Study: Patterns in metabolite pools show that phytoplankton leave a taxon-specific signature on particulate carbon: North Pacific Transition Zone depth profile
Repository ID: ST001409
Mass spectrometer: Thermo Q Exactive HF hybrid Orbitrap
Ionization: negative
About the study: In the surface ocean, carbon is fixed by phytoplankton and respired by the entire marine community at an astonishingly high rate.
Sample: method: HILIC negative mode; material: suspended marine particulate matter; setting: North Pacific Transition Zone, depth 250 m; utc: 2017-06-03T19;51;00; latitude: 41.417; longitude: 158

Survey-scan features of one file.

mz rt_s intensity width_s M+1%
61.987 5 1.7e7 10 -
80.964 5 8.0e6 5 -
83.024 5 5.9e6 5 -
109.040 5 5.8e6 7 -
68.013 5 3.3e6 7 -
145.051 5 2.7e6 7 -
96.969 5 2.5e6 9 -
82.029 5 1.9e6 5 -
99.925 5 1.8e6 6 -
86.024 5 1.6e6 5 -
131.035 5 1.4e6 5 -
95.024 5 1.3e6 6 -
98.024 5 9.9e5 5 -
171.067 5 9.2e5 6 -
157.051 5 9.1e5 5 -
111.019 5 8.9e5 5 -
99.019 5 8.5e5 6 -
98.966 5 7.8e5 11 -
60.983 5 7.8e5 5 -
137.035 5 7.4e5 6 -
114.019 5 6.2e5 5 -
173.046 5 5.5e5 6 -
96.008 5 5.3e5 5 -
100.039 5 4.7e5 5 -
73.016 7 5.4e5 4 -
116.928 8 3.4e7 6 -
117.928 8 3.9e6 5 -
283.265 8 2.7e6 6 -
255.233 8 2.5e6 7 -
114.933 8 1.7e6 5 -
118.926 8 9.6e5 5 -
88.003 9 7.6e5 12 -
116.934 10 1.5e6 88 -
117.018 11 5.0e5 12 -
112.998 11 4.9e5 10 -
114.935 12 2.8e6 28 -
60.967 12 1.2e6 5 -
60.870 12 7.5e5 12 -
73.028 12 6.0e5 19 -
61.995 13 1.2e7 580 -
60.008 13 3.7e6 17 -
91.021 13 4.9e5 12 -
60.992 13 7.9e8 580 0
212.075 15 1.7e7 513 -
214.071 15 9.0e5 68 -
167.057 16 6.6e5 525 -
156.012 20 2.6e6 101 -
60.983 20 1.3e6 9 -
106.040 24 2.9e6 4 -
83.024 24 8.7e5 6 -
109.040 24 4.8e5 5 -
61.001 27 1.3e6 60 -
60.983 28 1.3e6 7 -
106.040 31 1.7e6 5 -
106.040 38 1.8e6 5 -
60.983 38 1.1e6 5 -
61.002 38 5.8e5 5 -
114.935 40 2.6e6 8 -
103.039 40 1.7e6 64 -
83.024 43 8.1e5 4 -
61.115 48 8.4e5 10 -
60.870 48 7.6e5 11 -
114.935 49 2.6e6 6 -
114.935 54 2.5e6 5 -
60.983 57 1.2e6 21 -
106.040 58 2.2e6 5 -
107.035 58 5.2e5 17 -
61.017 61 6.9e5 9 -
61.002 61 4.9e5 18 -
60.967 63 7.9e5 10 -
114.935 64 2.6e6 12 -
60.983 64 1.2e6 4 -
61.017 67 7.5e5 20 -
60.983 69 9.9e5 4 -
114.935 70 2.5e6 4 -
60.870 76 7.0e5 6 -
106.040 78 2.6e6 3 -
103.039 78 1.7e6 8 -
60.983 78 1.2e6 8 -
83.024 78 7.7e5 5 -
107.035 78 6.1e5 5 -
114.935 80 2.7e6 38 -
94.980 80 1.8e6 160 -
60.870 80 8.1e5 7 -
103.039 84 1.6e6 16 -
60.870 86 4.9e5 5 -
106.040 87 7.6e6 4 -
107.035 87 1.7e6 6 -
132.056 87 1.1e6 5 -
109.040 87 7.5e5 7 -
91.029 87 7.1e5 7 -
120.056 87 5.6e5 5 -
157.051 87 4.9e5 5 -
171.067 87 4.8e5 5 -
60.982 89 4.9e5 7 -
60.008 90 2.4e6 15 -
60.967 90 1.3e6 4 -
106.040 91 5.0e6 4 -
83.024 91 1.7e6 4 -
82.040 91 5.0e5 5 -
